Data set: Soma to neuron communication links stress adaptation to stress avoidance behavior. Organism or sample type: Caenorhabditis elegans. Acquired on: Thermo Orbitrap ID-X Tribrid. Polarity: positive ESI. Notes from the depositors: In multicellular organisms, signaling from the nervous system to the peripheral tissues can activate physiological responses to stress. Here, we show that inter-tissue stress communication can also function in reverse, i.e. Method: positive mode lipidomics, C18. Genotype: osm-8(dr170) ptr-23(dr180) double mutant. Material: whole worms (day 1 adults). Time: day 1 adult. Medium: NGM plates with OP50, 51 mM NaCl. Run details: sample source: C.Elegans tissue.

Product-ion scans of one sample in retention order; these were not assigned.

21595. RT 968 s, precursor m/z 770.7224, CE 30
250.2527 ... 100, 251.2561 ... 87, 590.5781 ... 28, 252.2594 ... 25, 238.2525 ... 19, 239.2557 ... 13, 589.5748 ... 10, 592.5925 ... 9, 102.1274 ... 7, 591.5889 ... 6, 269.2657 ... 6, 268.2616 ... 6, 578.5801 ... 6, 608.5904 ... 6, 240.2596 ... 4, 607.5840 ... 4, 81.0699 ... 4, 357.3557 ... 4, 588.5715 ... 3, 97.1008 ... 3, 356.3516 ... 3, 270.2698 ... 3, 184.0733 ... 2, 577.5782 ... 2, 121.1014 ... 2, 95.0855 ... 2, 234.2314 ... 2, 253.2696 ... 2, 85.0282 ... 2, 250.2251 ... 2, 250.2043 ... 2, 123.1173 ... 1, 109.1014 ... 1, 696.5973 ... 1, 339.3445 ... 1, 251.2304 ... 1

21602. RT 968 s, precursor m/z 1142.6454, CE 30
119.0854 ... 100, 695.3842 ... 17, 613.3093 ... 16, 407.1192 ... 11, 434.0891 ... 8, 477.9785 ... 8

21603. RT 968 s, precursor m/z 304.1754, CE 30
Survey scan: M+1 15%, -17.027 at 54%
186.4388 ... 100, 69.5635 ... 96, 159.9944 ... 94, 51.2370 ... 88, 56.4053 ... 70

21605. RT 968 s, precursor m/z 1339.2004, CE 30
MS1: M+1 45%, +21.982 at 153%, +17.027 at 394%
1178.6022 ... 100, 173.0820 ... 84, 302.0249 ... 79, 195.9111 ... 74, 700.6079 ... 73, 193.1674 ... 68

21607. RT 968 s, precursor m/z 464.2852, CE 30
74.0963 ... 100, 119.2412 ... 82, 150.2433 ... 78, 79.2315 ... 77, 156.8655 ... 75, 255.3679 ... 74, 434.6109 ... 73

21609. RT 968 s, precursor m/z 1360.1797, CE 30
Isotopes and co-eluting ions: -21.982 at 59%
691.5851 ... 100, 692.5902 ... 85, 715.8387 ... 17, 1258.8293 ... 15, 337.0138 ... 14, 224.8869 ... 13

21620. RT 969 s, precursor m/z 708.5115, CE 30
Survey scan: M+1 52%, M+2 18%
551.3279 ... 100, 495.2646 ... 89, 607.3933 ... 71, 663.4597 ... 31, 608.3940 ... 16, 120.1300 ... 10, 444.5007 ... 9, 197.1207 ... 9

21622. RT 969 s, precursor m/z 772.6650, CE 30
184.0732 ... 100, 631.5657 ... 6, 86.0962 ... 3, 124.9995 ... 2, 113.0593 ... 2, 185.0766 ... 1, 632.5640 ... 1

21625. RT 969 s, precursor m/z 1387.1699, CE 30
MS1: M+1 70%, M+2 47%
845.1653 ... 100, 201.3002 ... 97, 232.6786 ... 81

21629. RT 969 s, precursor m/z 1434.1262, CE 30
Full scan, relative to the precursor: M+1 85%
577.5548 ... 100, 325.2734 ... 98, 392.2927 ... 26, 326.2768 ... 23, 578.5541 ... 9, 360.9793 ... 7, 184.0733 ... 7

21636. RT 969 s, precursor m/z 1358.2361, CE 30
184.0769 ... 100, 613.2256 ... 77, 250.6188 ... 64, 148.9431 ... 64

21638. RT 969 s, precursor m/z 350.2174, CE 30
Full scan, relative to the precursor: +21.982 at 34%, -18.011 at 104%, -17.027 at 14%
129.2842 ... 100, 225.2284 ... 97, 65.3604 ... 96, 75.5282 ... 95, 286.2349 ... 91, 50.4531 ... 88
